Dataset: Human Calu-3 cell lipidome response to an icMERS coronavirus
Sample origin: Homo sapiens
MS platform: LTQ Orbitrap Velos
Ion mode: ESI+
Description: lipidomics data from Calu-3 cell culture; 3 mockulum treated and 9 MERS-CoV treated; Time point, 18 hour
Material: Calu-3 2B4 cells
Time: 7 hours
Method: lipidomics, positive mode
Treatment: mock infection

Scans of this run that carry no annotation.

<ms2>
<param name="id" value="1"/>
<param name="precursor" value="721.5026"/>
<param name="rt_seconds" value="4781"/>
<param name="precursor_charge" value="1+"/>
<MZ>184.0373 636.3682 637.1699 639.0649 640.0878 647.5294 661.4361 662.3848 663.4465 679.4055 685.6928 703.0705 703.7270 704.6970</MZ>
<ab>46 18 30 28 18 22 90 44 40 20 24 41 100 29</ab>
</ms2>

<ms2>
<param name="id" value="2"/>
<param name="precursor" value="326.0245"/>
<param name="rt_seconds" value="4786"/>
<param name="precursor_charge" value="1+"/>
<MZ>98.9836 183.0224 223.9941 224.9781 233.0350 249.9733 266.0049 266.9854 267.0089 267.9921</MZ>
<ab>13 3 32 54 6 16 12 100 27 8</ab>
</ms2>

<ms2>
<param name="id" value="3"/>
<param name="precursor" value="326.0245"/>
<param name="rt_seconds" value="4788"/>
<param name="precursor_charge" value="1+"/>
<MZ>132.9905 137.0519 183.0541 197.0445 245.1531 250.9879 253.2577 266.2559 267.0168 269.0665 284.9257 308.3748 309.2477 310.2878</MZ>
<ab>4 5 6 10 7 29 5 5 100 6 8 6 25 6</ab>
</ms2>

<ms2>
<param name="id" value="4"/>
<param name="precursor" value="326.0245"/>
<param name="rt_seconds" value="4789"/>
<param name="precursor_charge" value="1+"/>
<MZ>222.9933 223.9774 224.9781 266.0050 266.9884</MZ>
<ab>4 7 34 41 100</ab>
</ms2>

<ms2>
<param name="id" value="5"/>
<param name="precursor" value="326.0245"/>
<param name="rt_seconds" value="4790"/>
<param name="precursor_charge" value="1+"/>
<MZ>123.0587 181.0514 241.0192 252.1813 265.1043 265.9867 266.9725 268.1093 284.1638 289.2919 298.3094 307.2988 308.2034 309.2327</MZ>
<ab>5 7 5 6 13 100 39 6 9 5 8 23 45 14</ab>
</ms2>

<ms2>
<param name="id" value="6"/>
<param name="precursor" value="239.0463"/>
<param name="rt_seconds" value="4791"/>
<MZ>116.9674 117.9707 137.9999 138.9838 156.0105 161.9997 179.0263 180.9942 182.1531 195.0353 196.0388 197.0398 222.1845</MZ>
<ab>42 18 53 3 3 31 90 38 11 39 100 56 4</ab>
</ms2>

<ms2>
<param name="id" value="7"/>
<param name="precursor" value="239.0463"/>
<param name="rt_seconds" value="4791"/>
<MZ>133.0089 178.1303 179.0023 181.1310 182.1220 193.0363 195.0008 196.0291 197.0161 220.2336 221.1757 222.2509</MZ>
<ab>7 3 100 4 7 4 31 73 37 4 34 8</ab>
</ms2>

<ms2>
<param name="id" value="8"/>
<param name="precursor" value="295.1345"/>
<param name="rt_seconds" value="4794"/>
<MZ>123.0895 179.0312 181.1180 207.1801 221.1741 235.2141 237.2092 239.0665 249.2253 252.1740 253.2108 267.3191 277.2359 278.2996</MZ>
<ab>6 18 6 10 8 29 31 9 10 7 7 6 100 11</ab>
</ms2>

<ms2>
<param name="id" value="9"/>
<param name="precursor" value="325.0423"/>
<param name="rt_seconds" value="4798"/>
<MZ>181.0139 237.0676 243.0442 264.2993 265.0766 266.0613 267.1247 279.3485 282.2087 283.1532 289.3093 306.2848 307.2653 308.2381</MZ>
<ab>10 7 10 11 100 27 28 7 6 14 13 17 89 8</ab>
</ms2>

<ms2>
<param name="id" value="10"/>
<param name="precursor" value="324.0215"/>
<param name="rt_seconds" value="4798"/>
<MZ>222.9757 238.9990 264.0022 264.9861</MZ>
<ab>18 4 44 100</ab>
</ms2>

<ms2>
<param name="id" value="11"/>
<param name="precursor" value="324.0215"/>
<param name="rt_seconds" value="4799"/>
<MZ>178.8987 180.0028 235.1676 238.9958 249.1443 251.1916 263.2977 264.0203 265.0481 266.1163 282.1151 305.2293 306.1810 307.2555</MZ>
<ab>31 24 14 17 11 11 28 95 52 30 13 69 100 34</ab>
</ms2>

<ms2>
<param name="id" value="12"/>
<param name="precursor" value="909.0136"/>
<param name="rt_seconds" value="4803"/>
<MZ>607.6022 625.5062 627.6265 635.6529 649.6115 821.3300 823.4326 824.5490 826.7277 848.7117 849.6664 850.8988 890.8261 891.8180</MZ>
<ab>14 13 20 8 16 8 12 23 7 19 67 100 20 18</ab>
</ms2>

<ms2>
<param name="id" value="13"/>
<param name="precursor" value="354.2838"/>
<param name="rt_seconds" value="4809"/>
<MZ>102.9641 175.0138 266.1803 294.1455 296.1251 297.1588 336.3015 337.3043</MZ>
<ab>100 60 4 5 4 4 26 25</ab>
</ms2>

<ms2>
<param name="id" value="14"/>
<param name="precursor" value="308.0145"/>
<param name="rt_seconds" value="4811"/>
<MZ>162.0062 178.0268 223.9774 224.9784 266.9885 290.1736 290.2107</MZ>
<ab>4 9 3 24 100 19 3</ab>
</ms2>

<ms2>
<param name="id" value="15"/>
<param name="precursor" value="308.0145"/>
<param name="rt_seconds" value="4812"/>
<MZ>123.0659 178.1018 209.0455 222.9556 236.2345 248.1558 249.2392 250.2157 266.1649 267.0687 280.2944 289.3106 290.2442 291.2580</MZ>
<ab>11 22 10 11 17 35 26 18 24 81 13 46 100 49</ab>
</ms2>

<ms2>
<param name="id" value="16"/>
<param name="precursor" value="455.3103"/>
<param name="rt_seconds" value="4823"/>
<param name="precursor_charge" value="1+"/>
<MZ>315.2881 325.2159 329.2497 353.1141 359.1352 367.3133 370.1088 371.1221 373.0502 381.2383 395.1566 397.2471 437.3671 438.3254</MZ>
<ab>37 19 22 13 18 20 23 27 40 28 74 32 100 24</ab>
</ms2>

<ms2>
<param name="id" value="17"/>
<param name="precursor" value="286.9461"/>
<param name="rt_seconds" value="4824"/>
<MZ>104.9918 177.0667 204.9549 205.0437</MZ>
<ab>100 14 3 3</ab>
</ms2>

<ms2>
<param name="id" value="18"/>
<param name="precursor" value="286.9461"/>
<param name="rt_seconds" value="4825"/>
<MZ>105.0059 177.1155 205.0064 213.0247 225.1656 227.1171 228.9301 243.1542 243.9279 245.1035 255.2550 268.1166 269.1445 270.1342</MZ>
<ab>100 8 13 11 7 27 21 10 9 15 9 13 38 8</ab>
</ms2>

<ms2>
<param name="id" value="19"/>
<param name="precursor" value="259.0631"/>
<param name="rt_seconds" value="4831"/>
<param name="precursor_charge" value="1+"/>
<MZ>156.9764 177.0564 185.0721 199.0587 201.1461 203.1876 213.1836 214.2533 216.1634 217.0787 223.2344 240.2287 241.2048 242.2776</MZ>
<ab>44 31 11 35 30 19 24 13 11 100 16 55 85 19</ab>
</ms2>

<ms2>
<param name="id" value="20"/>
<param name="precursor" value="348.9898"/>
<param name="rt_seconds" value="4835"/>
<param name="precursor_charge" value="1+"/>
<MZ>233.1504 247.1953 261.2613 266.9613 289.1066 291.1192 303.3348 305.3497 307.1699 321.2843 330.3102 331.3669 332.3189 340.1770</MZ>
<ab>10 12 13 27 30 39 11 10 29 17 21 100 19 13</ab>
</ms2>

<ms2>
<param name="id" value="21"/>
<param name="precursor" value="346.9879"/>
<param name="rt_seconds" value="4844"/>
<MZ>149.1206 186.9734 259.2405 263.1348 265.0185 285.1288 287.0217 289.1886 304.1372 305.0327 311.3741 328.1591 329.2865 330.1779</MZ>
<ab>8 13 15 12 9 9 37 23 10 12 16 9 100 12</ab>
</ms2>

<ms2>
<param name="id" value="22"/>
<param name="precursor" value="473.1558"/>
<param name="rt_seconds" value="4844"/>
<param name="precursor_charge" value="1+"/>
<MZ>103.0748 104.9919 116.9677 126.9830 195.0353 195.0978 237.0822 267.1187 296.9416 305.0945 325.1581 361.1556 401.1419 417.2173</MZ>
<ab>11 15 10 5 100 5 34 5 8 9 7 46 5 87</ab>
</ms2>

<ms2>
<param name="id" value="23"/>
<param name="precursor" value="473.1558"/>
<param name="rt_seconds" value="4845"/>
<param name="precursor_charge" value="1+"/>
<MZ>194.9694 237.0324 385.1658 388.1016 390.9675 411.4446 413.2955 414.1985 415.2368 417.2582 429.4617 454.3742 455.2966 456.1811</MZ>
<ab>7 100 4 5 3 4 11 4 10 63 3 7 21 9</ab>
</ms2>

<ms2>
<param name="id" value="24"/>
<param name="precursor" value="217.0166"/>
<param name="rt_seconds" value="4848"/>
<MZ>114.0010 154.9921 157.0071 157.8737 173.0400 175.9618 189.2368 199.0296 200.0868</MZ>
<ab>6 36 100 8 35 5 5 45 4</ab>
</ms2>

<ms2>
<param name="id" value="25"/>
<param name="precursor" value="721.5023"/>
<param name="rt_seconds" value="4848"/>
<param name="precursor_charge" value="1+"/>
<MZ>99.0839 120.9195 184.0727 185.0764 200.0475 206.9606 369.1213 400.9945 420.9971 463.8038 496.3805 574.5916 575.4861</MZ>
<ab>4 5 100 11 6 6 5 14 5 5 5 5 5</ab>
</ms2>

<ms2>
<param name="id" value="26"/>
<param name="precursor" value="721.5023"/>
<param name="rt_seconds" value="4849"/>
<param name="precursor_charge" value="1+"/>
<MZ>183.9534 469.3604 547.4318 636.3812 637.3060 647.4680 660.8160 661.5124 662.4011 663.6820 685.3983 702.8445 703.6808 704.6265</MZ>
<ab>44 14 14 36 20 18 22 69 18 36 20 38 100 30</ab>
</ms2>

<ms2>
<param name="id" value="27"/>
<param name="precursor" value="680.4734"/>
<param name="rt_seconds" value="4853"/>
<MZ>523.0284 537.1046 549.3889 595.2972 606.5803 620.4595 621.4069 622.6243 623.4753 624.5458 644.5974 661.7764 662.6193 663.5433</MZ>
<ab>8 9 10 26 13 31 12 38 12 35 9 24 100 75</ab>
</ms2>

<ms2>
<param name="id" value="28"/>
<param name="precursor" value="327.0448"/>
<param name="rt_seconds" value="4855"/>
<MZ>98.9836 174.9913 223.9941 224.9781 249.9731 266.0046 266.9849 267.0068 267.9921</MZ>
<ab>10 4 22 32 14 14 100 36 7</ab>
</ms2>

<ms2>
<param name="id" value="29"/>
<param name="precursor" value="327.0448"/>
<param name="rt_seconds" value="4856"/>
<MZ>133.0513 137.0452 177.0191 197.0965 245.0149 250.9620 253.0644 266.0398 266.9642 269.1017 285.1268 308.1893 309.1694 310.2313</MZ>
<ab>6 5 4 9 8 25 8 4 100 8 5 4 25 5</ab>
</ms2>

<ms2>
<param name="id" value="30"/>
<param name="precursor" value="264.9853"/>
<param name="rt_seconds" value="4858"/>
<MZ>81.0441 95.0795 109.0456 111.0746 123.0536 135.0281 149.1103 151.1653 177.1663 204.1445 205.0411 207.0401 246.2660 247.1912</MZ>
<ab>7 7 8 7 7 7 9 7 9 6 13 7 10 100</ab>
</ms2>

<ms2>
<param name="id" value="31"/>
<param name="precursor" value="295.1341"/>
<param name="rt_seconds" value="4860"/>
<MZ>123.0049 178.9982 207.1212 219.1451 221.1188 235.0707 237.0620 238.9543 249.1746 253.2146 259.0839 276.2335 277.1557 278.1557</MZ>
<ab>7 20 10 6 5 31 33 8 11 8 13 6 100 15</ab>
</ms2>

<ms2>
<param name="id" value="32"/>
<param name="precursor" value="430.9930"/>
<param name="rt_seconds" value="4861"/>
<MZ>98.9836 104.9917 116.1090 154.9312 184.9833 208.9524 210.9513 227.0411 311.2934 312.2977 316.9236 343.0120 344.6730 371.1544</MZ>
<ab>100 42 4 3 3 17 9 4 54 10 4 7 3 4</ab>
</ms2>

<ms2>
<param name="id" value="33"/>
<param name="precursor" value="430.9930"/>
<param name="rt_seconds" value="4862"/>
<MZ>237.0876 311.2774 312.3685 318.9136 320.9204 343.1784 349.0842 371.1017 372.2430 373.1613 395.0696 412.3382 413.2848 414.2931</MZ>
<ab>29 57 18 54 100 22 42 38 13 34 14 32 88 12</ab>
</ms2>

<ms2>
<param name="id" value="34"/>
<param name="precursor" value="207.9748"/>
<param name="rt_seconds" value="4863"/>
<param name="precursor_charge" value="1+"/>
<MZ>123.1206 138.0807 147.1077 148.0470 162.1845 163.8550 165.1314 166.0780 166.9404 167.8221 174.0443 180.9453 189.1695 190.1337</MZ>
<ab>21 20 13 29 9 21 36 51 39 14 18 14 37 100</ab>
</ms2>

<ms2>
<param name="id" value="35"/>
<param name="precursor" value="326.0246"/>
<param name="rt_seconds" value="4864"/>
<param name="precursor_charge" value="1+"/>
<MZ>222.9930 223.9775 224.9781 266.0050 266.9883</MZ>
<ab>4 6 35 43 100</ab>
</ms2>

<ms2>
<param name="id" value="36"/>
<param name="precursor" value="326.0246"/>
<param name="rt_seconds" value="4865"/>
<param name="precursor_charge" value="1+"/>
<MZ>241.1667 252.2306 264.9677 266.0208 267.0205 268.0998 283.1959 284.2667 290.3071 291.2354 298.2794 307.3052 308.2581 309.2649</MZ>
<ab>5 7 13 100 29 7 5 7 6 5 5 24 43 17</ab>
</ms2>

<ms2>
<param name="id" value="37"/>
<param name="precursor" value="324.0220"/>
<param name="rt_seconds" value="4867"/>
<MZ>222.9758 238.9986 264.0023 264.9862</MZ>
<ab>19 3 46 100</ab>
</ms2>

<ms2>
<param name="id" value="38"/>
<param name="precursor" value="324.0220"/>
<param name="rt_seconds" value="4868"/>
<MZ>179.0913 179.9831 239.0736 263.1758 264.0454 264.9831 266.0370 278.2762 281.1651 282.2045 296.2720 305.1861 306.1951 307.1084</MZ>
<ab>13 22 22 15 85 83 20 13 13 17 15 66 100 35</ab>
</ms2>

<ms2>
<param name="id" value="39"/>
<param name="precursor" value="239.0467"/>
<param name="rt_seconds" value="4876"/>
<MZ>116.9675 117.9708 134.9782 138.0001 138.9840 161.9999 179.0264 180.9944 182.1533 195.0356 196.0389 196.1687 197.0402 222.1845</MZ>
<ab>67 28 4 57 4 26 49 33 14 40 100 5 50 5</ab>
</ms2>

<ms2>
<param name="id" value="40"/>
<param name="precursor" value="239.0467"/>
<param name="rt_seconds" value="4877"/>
<MZ>123.0204 124.0519 132.9902 138.0804 178.0740 178.9896 181.1712 182.1806 193.1052 195.0205 196.0306 197.0118 221.1236 222.2117</MZ>
<ab>4 4 6 4 4 100 5 11 5 30 75 46 48 9</ab>
</ms2>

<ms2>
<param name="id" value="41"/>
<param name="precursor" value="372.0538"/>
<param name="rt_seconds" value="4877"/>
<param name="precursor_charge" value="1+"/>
<MZ>104.9918 228.9007 314.0021 315.0099</MZ>
<ab>4 100 4 30</ab>
</ms2>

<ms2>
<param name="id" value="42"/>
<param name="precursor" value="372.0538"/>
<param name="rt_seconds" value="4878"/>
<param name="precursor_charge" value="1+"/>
<MZ>286.9757 290.0282 290.9373 313.9303 314.9889 353.3510 354.2317 355.2738</MZ>
<ab>6 4 3 100 12 4 7 5</ab>
</ms2>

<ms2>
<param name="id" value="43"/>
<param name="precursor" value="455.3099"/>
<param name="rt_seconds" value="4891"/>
<MZ>315.1816 325.3165 329.2887 367.2573 370.1600 371.1461 373.1380 381.3923 383.2670 395.3127 397.2854 413.3612 437.3659 438.3511</MZ>
<ab>34 17 20 20 20 40 55 19 14 71 41 15 100 34</ab>
</ms2>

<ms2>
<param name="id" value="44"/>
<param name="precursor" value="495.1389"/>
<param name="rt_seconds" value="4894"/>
<MZ>217.0176 259.0639 327.0769 383.1393 439.2016</MZ>
<ab>3 100 16 56 81</ab>
</ms2>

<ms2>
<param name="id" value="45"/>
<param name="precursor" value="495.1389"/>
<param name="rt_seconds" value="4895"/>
<MZ>259.0074 383.1783 410.1616 413.1872 435.2252 437.2374 439.2054 476.5214 477.4619 478.3834</MZ>
<ab>100 6 4 5 11 5 88 5 20 4</ab>
</ms2>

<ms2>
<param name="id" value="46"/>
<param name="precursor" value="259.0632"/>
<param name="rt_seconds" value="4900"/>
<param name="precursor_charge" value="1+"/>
<MZ>156.9394 171.1081 177.0384 185.0614 198.0598 199.1061 200.0716 201.0602 215.2744 216.9916 231.1623 240.2699 241.1741 242.1574</MZ>
<ab>50 11 15 14 10 22 7 11 15 87 7 18 100 15</ab>
</ms2>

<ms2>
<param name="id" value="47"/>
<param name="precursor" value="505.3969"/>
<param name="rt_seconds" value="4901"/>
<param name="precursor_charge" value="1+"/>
<MZ>417.4634 420.1910 421.0144 423.1122 431.3552 445.3976 446.3821 447.2840 461.4854 469.5222 487.4756 488.4876 496.8799 497.4981</MZ>
<ab>8 9 8 9 7 31 8 15 8 6 100 18 18 7</ab>
</ms2>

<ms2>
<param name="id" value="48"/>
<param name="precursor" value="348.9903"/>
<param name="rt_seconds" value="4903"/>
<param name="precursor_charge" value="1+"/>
<MZ>95.0773 104.9918 121.1009 123.0803 147.1193 184.9848 207.1026 222.9699 236.1059 251.8976 281.9905 288.9791 291.8239 331.2374</MZ>
<ab>26 74 50 58 28 100 29 35 30 28 33 49 28 38</ab>
</ms2>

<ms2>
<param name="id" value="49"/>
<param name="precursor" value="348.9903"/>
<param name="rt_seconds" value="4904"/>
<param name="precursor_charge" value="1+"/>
<MZ>123.0418 187.0146 203.1571 242.9925 261.0893 267.0211 278.3120 289.1707 291.1611 292.1019 307.1035 308.0428 331.1010 332.2221</MZ>
<ab>7 6 8 9 8 21 7 20 22 11 13 8 100 8</ab>
</ms2>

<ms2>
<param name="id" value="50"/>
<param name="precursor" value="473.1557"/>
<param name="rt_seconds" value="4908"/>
<MZ>103.0745 104.9918 109.1008 116.9679 185.1475 195.0354 237.0823 296.9415 305.0947 316.1877 320.9625 361.1551 417.2175 464.5128</MZ>
<ab>9 13 4 8 4 86 51 10 4 4 5 31 100 4</ab>
</ms2>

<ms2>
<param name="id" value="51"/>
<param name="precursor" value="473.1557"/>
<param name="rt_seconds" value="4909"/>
<MZ>195.0094 237.0509 385.3427 388.0368 391.2375 399.3536 413.1452 415.2024 416.2166 417.2326 437.3572 454.3929 455.3902 456.3592</MZ>
<ab>9 100 5 6 6 6 18 14 4 77 4 8 25 7</ab>
</ms2>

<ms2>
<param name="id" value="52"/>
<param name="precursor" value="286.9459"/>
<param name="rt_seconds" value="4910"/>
<MZ>104.9917 177.0668</MZ>
<ab>100 17</ab>
</ms2>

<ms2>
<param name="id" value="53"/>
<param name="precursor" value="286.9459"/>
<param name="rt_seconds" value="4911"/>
<MZ>104.9366 139.0555 177.0981 205.0381 213.1894 227.0064 229.1455 241.1665 244.1532 245.0982 259.1885 268.2200 269.2668 270.1478</MZ>
<ab>100 6 7 16 7 21 27 5 5 14 5 10 39 14</ab>
</ms2>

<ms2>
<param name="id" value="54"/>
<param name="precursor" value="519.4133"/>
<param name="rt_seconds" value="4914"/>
<MZ>333.2411 434.1834 434.9806 437.0466 445.3063 457.3953 459.2337 460.5140 461.3273 473.4719 475.4613 483.3693 501.4002 502.4354</MZ>
<ab>7 9 12 19 12 8 35 11 20 8 7 8 100 19</ab>
</ms2>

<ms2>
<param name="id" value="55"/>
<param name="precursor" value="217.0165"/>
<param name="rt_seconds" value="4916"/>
<MZ>59.0356 109.0822 114.9851 132.9832 155.0354 157.0722 158.0586 173.0419 174.9290 175.9985 189.1877 198.1676 199.0917 200.2030</MZ>
<ab>11 5 7 4 45 100 20 49 14 7 4 4 57 9</ab>
</ms2>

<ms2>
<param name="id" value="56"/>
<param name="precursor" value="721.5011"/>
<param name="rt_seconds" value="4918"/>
<MZ>90.1008 109.8563 184.0726 185.0770 198.0888 286.0101 287.9942 303.6911 311.7616 400.9958 403.8451 430.4952 577.8590 586.0859</MZ>
<ab>4 6 100 15 5 5 5 4 5 16 5 5 5 5</ab>
</ms2>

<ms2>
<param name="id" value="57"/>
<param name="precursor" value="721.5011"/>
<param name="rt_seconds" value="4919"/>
<MZ>184.1051 580.7194 633.5084 635.9496 637.0306 639.1371 657.2958 661.3753 662.2617 663.2932 664.2421 702.7542 703.6111 704.6287</MZ>
<ab>20 20 15 23 30 23 15 89 15 36 24 43 100 42</ab>
</ms2>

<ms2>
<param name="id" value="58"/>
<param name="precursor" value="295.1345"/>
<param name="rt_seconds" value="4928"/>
<MZ>177.1147 179.0706 197.0705 207.1069 221.2264 235.1905 236.0992 237.1005 249.1067 253.2237 259.3271 276.2888 277.2616 278.1951</MZ>
<ab>8 12 5 9 8 20 7 35 9 7 7 6 100 11</ab>
</ms2>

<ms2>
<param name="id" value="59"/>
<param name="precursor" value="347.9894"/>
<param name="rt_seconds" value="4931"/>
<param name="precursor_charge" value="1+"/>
<MZ>177.9883 260.1749 261.1737 262.9781 265.9657 288.0891 290.2566 304.1663 305.1792 306.3060 306.9221 329.2585 330.2172 331.2016</MZ>
<ab>13 11 13 20 19 33 24 15 17 20 11 20 100 23</ab>
</ms2>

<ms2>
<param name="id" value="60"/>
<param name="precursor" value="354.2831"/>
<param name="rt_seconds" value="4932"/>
<MZ>103.0035 118.9911 175.0479 267.1793 294.1602 295.1090 296.3345 297.1181 336.2477 337.2633</MZ>
<ab>100 3 48 3 6 4 4 3 26 30</ab>
</ms2>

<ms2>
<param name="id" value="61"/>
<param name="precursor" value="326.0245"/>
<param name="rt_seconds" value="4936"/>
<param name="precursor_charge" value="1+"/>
<MZ>181.0511 193.1770 237.2267 241.2082 263.2601 265.1428 266.0296 267.0150 268.1824 284.2447 290.2421 307.2513 308.2690 309.2302</MZ>
<ab>5 7 3 5 4 10 100 29 9 6 4 23 35 11</ab>
</ms2>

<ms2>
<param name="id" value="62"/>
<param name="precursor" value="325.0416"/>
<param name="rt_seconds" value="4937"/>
<MZ>181.0301 193.1014 233.1375 251.1478 264.2321 265.0768 265.9643 267.0415 279.2065 283.2025 289.2612 306.2277 307.1991 308.1831</MZ>
<ab>12 6 5 9 7 100 29 24 8 8 8 19 86 9</ab>
</ms2>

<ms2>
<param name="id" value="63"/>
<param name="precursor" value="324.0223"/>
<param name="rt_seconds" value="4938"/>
<MZ>179.0657 179.9564 235.1967 239.0898 263.1448 264.0563 265.0031 266.0363 282.2338 287.2079 289.2561 305.3063 306.2434 307.2583</MZ>
<ab>12 19 12 14 27 65 51 20 12 13 10 54 100 24</ab>
</ms2>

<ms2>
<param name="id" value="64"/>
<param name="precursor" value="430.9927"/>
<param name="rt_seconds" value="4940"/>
<MZ>96.8559 98.9836 104.9918 208.9526 210.9494 311.2932 312.2950 316.9290 320.9177 343.0144 352.9837 364.8652 366.8637 406.3385</MZ>
<ab>3 100 67 42 24 49 12 4 8 8 3 7 4 3</ab>
</ms2>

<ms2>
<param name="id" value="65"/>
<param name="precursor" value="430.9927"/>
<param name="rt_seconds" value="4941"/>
<MZ>104.9011 208.9586 237.0500 311.3138 312.3500 318.8790 320.9055 343.1419 348.9660 371.1365 372.3427 373.0694 412.2925 413.3141</MZ>
<ab>18 18 29 87 20 48 100 26 63 39 18 34 38 65</ab>
</ms2>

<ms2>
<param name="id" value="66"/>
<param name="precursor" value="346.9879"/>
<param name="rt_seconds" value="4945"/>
<MZ>104.9917 123.0796 149.1310 193.2370 203.1023 208.9534 219.9411 310.9508 329.2285 332.0445 333.9911 337.3719</MZ>
<ab>100 19 21 14 29 16 13 16 19 17 16 15</ab>
</ms2>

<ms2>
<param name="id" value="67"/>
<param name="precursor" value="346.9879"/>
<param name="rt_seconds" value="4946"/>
<MZ>123.0484 187.0408 219.2625 259.0113 262.0446 264.9041 287.1021 289.1011 290.1443 291.2001 305.3705 311.3371 329.2841 330.1426</MZ>
<ab>21 17 11 34 10 20 42 35 12 10 33 22 100 19</ab>
</ms2>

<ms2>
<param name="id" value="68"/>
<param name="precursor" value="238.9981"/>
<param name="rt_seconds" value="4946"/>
<MZ>116.9674 117.9708 134.9780 138.0000 161.9998 179.0263 180.9942 182.1531 195.0354 196.0388 197.0399 238.9991</MZ>
<ab>35 17 3 17 9 25 11 4 47 100 22 27</ab>
</ms2>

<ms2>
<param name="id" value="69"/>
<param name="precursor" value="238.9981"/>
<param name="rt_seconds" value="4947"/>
<MZ>133.1205 178.9890 181.0785 182.1437 195.0142 196.0074 196.9853 220.2072 221.1425 222.2201</MZ>
<ab>4 54 3 7 40 100 28 3 24 6</ab>
</ms2>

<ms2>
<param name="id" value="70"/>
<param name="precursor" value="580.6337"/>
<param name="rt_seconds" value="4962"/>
<MZ>475.2469 495.1855 496.3260 499.1531 507.2972 520.4423 521.3257 522.3951 523.4383 545.5583 562.5349 563.5303 564.4003 580.6406</MZ>
<ab>1 4 1 1 1 4 4 5 2 2 15 12 1 100</ab>
</ms2>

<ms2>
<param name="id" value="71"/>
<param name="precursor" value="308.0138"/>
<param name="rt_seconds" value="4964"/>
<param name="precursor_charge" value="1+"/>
<MZ>164.1746 177.9908 221.2171 233.2548 248.2418 249.1797 250.1204 265.0965 266.1234 267.0766 273.1870 289.2509 290.3007 291.2098</MZ>
<ab>13 20 8 9 35 10 11 15 8 73 8 18 100 36</ab>
</ms2>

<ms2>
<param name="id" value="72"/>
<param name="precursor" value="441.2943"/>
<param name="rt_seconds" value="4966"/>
<MZ>259.0767 269.2062 309.1042 315.2056 353.2890 357.1526 359.1856 367.2238 381.2781 383.2025 385.2144 405.3693 423.2992 424.3498</MZ>
<ab>20 12 21 28 17 15 20 19 77 38 13 14 100 27</ab>
</ms2>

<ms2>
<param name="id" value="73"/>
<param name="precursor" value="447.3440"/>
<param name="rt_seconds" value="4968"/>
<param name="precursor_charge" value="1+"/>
<MZ>85.0626 99.0353 141.0264 148.9218 289.0607 307.1490 429.2609</MZ>
<ab>26 22 85 8 100 39 9</ab>
</ms2>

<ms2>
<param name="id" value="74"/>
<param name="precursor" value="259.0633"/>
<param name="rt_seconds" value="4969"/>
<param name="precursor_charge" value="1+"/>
<MZ>149.1373 156.9089 161.0882 163.1567 177.1057 198.1414 199.1373 201.0938 215.1502 217.1403 231.1603 240.2675 241.1544 242.1754</MZ>
<ab>12 54 8 19 32 8 49 15 16 96 15 41 100 24</ab>
</ms2>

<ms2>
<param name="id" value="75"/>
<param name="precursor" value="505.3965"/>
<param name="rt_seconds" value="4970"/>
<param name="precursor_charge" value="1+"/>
<MZ>389.0546 417.3112 421.0703 423.1720 431.3738 443.5328 445.2582 447.2695 463.4196 469.3486 487.4417 488.3585 496.6990 497.5308</MZ>
<ab>11 16 9 20 9 8 47 39 11 15 100 46 57 11</ab>
</ms2>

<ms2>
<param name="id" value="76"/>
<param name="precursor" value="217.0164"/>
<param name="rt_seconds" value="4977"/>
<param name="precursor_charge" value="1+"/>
<MZ>58.9839 114.1090 115.0157 143.0056 147.1431 155.0461 157.0689 157.9766 161.0904 173.0405 175.0104 176.0555 181.0391 199.1628</MZ>
<ab>7 5 6 4 4 30 100 8 7 41 6 4 5 45</ab>
</ms2>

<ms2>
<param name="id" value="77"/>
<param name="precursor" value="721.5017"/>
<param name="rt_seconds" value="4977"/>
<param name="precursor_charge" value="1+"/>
<MZ>93.8841 153.9364 184.0726 185.0775 221.0221 280.3213 295.8394 373.3236 393.7759 400.9940 675.3873</MZ>
<ab>6 7 100 9 5 5 5 5 5 13 6</ab>
</ms2>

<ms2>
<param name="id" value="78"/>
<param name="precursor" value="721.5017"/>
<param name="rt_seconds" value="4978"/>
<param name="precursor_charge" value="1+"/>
<MZ>184.0167 597.5240 636.3393 637.2128 639.9350 647.5445 661.4177 662.4960 663.5760 677.5266 685.7665 702.9593 703.6791 704.6559</MZ>
<ab>19 14 45 22 36 15 73 29 78 18 16 23 100 44</ab>
</ms2>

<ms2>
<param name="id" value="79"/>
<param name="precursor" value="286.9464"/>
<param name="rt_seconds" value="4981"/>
<MZ>104.9917 125.0008 177.0667 205.0424 208.0311 218.0274</MZ>
<ab>100 3 29 3 4 4</ab>
</ms2>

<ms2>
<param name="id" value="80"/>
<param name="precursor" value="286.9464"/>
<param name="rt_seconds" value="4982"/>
<MZ>104.9013 177.0988 205.0347 213.1397 226.0752 227.1086 229.0147 243.0961 243.9529 245.0527 246.0706 268.3165 269.2462 270.1404</MZ>
<ab>100 10 14 9 9 14 27 6 6 12 8 17 54 16</ab>
</ms2>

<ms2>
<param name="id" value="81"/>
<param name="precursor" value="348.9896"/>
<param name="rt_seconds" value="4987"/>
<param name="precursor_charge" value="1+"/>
<MZ>187.0055 195.1680 233.0750 261.1099 266.9707 289.0481 291.1655 303.2633 305.2218 321.2152 330.3125 331.2150 332.1643 340.7289</MZ>
<ab>9 9 11 10 16 34 19 10 12 15 17 100 17 8</ab>
</ms2>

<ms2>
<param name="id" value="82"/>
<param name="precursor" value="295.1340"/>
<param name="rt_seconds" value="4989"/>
<MZ>137.0560 179.0104 193.2155 207.1876 221.2238 235.2141 237.1557 239.1036 249.1894 251.1983 253.1779 259.2483 277.1893 278.2178</MZ>
<ab>6 14 6 8 16 23 25 6 6 5 10 10 100 12</ab>
</ms2>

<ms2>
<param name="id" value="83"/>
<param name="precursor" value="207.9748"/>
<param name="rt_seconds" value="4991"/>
<MZ>110.1037 122.1475 124.9935 137.9638 147.0731 151.1468 165.0456 166.1655 167.0216 179.0808 180.1311 189.0989 190.1785 191.0701</MZ>
<ab>20 10 22 22 13 15 32 39 25 17 23 23 100 65</ab>
</ms2>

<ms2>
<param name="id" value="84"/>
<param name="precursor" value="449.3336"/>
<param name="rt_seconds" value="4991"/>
<MZ>104.9908 109.1007 133.9985 149.0231 150.0263 166.8082 179.0263 219.8239 266.9864 306.7314</MZ>
<ab>33 36 35 100 53 36 68 39 74 35</ab>
</ms2>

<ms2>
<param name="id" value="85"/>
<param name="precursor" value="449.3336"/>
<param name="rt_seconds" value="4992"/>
<MZ>141.0537 142.1606 289.0994 290.1806 291.1870 308.2061 363.7755 367.0706 389.2417 390.1668 391.2631 405.3250 431.3893 432.2908</MZ>
<ab>19 13 9 20 22 9 8 20 36 13 29 11 100 21</ab>
</ms2>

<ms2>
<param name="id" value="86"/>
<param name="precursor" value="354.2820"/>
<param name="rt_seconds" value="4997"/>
<MZ>103.0108 175.0392 294.1678 295.1802 296.2766 308.3055 318.3344 336.3289 337.3051</MZ>
<ab>100 60 6 3 4 3 4 29 29</ab>
</ms2>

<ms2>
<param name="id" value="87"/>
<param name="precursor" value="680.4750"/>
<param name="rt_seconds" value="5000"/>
<MZ>513.2068 595.5389 596.3727 599.1339 603.4475 620.4202 621.1966 622.2444 623.4288 624.4437 636.3826 644.7213 662.5161 663.5815</MZ>
<ab>12 33 19 15 19 64 12 38 35 41 17 15 100 76</ab>
</ms2>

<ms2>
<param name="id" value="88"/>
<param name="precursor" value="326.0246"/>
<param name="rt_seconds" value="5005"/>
<MZ>223.9773 224.9779 266.0048 266.9882</MZ>
<ab>4 19 42 100</ab>
</ms2>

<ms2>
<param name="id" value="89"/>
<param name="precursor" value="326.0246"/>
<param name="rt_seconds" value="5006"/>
<MZ>192.9658 238.1756 244.0540 252.2473 265.1035 265.9978 267.0044 268.2055 284.1868 289.3345 290.2947 307.2757 308.2695 309.1624</MZ>
<ab>4 3 3 5 7 100 29 3 4 4 3 25 33 8</ab>
</ms2>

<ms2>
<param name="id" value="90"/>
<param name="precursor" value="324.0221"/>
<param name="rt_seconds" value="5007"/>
<MZ>179.1924 180.0112 209.0792 239.0298 251.1969 263.2129 264.0733 265.0502 266.0692 288.2948 296.2760 305.2659 306.2613 307.1627</MZ>
<ab>8 11 10 12 8 11 66 45 19 8 8 51 100 21</ab>
</ms2>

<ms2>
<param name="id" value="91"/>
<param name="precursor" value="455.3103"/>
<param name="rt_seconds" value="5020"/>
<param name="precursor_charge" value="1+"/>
<MZ>315.2008 323.2214 325.2526 329.2412 367.2556 370.0508 371.1354 372.9519 381.2832 395.2881 397.1809 436.7342 437.3913 438.2688</MZ>
<ab>23 15 24 22 22 16 24 39 19 48 25 19 100 26</ab>
</ms2>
